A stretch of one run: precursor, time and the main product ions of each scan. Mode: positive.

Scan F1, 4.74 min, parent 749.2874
m/z (Th)	Height
59.0612	6
498.1509	7
557.1636	27
558.1670	7
616.1787	100
617.1805	25
703.3657	5

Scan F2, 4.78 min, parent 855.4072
m/z (Th)	Height
88.1129	8
91.9305	26
184.0737	11
189.0319	20
218.1539	11
323.1373	9
441.2041	46
487.1654	38
693.3271	10
855.4091	100

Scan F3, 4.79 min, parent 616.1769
m/z (Th)	Height
59.0612	3
91.9332	3
497.1465	3
498.1516	25
499.1536	6
557.1647	44
558.1664	9
616.1782	100

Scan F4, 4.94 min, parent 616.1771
m/z (Th)	Height
91.9286	2
104.1077	5
498.1515	25
499.1553	4
557.1650	42
558.1659	10
616.1782	100

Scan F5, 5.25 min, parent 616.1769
m/z (Th)	Height
498.1515	29
499.1528	5
557.1650	48
558.1673	9
616.1782	100

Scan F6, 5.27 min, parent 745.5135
m/z (Th)	Height
59.0613	33
295.1944	20
313.2055	100
314.2094	9
331.2162	48
369.2322	9
387.2422	10
415.2372	51
416.2405	7
699.5114	7

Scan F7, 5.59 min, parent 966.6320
m/z (Th)	Height
184.0738	6
188.0838	4
203.1072	19
259.1697	100
260.1731	12

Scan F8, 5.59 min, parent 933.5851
m/z (Th)	Height
86.0973	25
91.9306	26
125.0007	5
184.0739	100
259.1707	10

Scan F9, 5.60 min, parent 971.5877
m/z (Th)	Height
86.0973	6
107.9566	4
125.0002	4
184.0739	38
369.2038	5
443.2419	4
529.2784	7
693.3979	8
719.4139	4
971.5878	100

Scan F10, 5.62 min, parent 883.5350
m/z (Th)	Height
86.0972	6
91.9300	6
125.0001	3
163.1122	5
184.0738	32
219.1749	26
441.2032	8
487.1656	7
605.3434	2
883.5424	100

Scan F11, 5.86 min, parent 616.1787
m/z (Th)	Height
59.0614	15
91.9279	5
91.9339	4
104.1075	2
175.8905	2
498.1505	27
499.1551	4
557.1646	45
558.1691	11
616.1786	100

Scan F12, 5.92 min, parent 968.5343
m/z (Th)	Height
86.0972	18
91.9334	5
125.0002	12
184.0738	100
968.5364	13

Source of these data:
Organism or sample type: Homo sapiens
Acquired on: Q-Exactive
Study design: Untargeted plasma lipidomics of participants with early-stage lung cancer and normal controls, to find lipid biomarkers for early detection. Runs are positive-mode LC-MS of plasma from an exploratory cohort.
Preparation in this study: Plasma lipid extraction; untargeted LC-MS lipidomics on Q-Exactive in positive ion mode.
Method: positive mode LC-MS, Q-Exactive
Material: plasma
Clinical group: normal control
Dataset: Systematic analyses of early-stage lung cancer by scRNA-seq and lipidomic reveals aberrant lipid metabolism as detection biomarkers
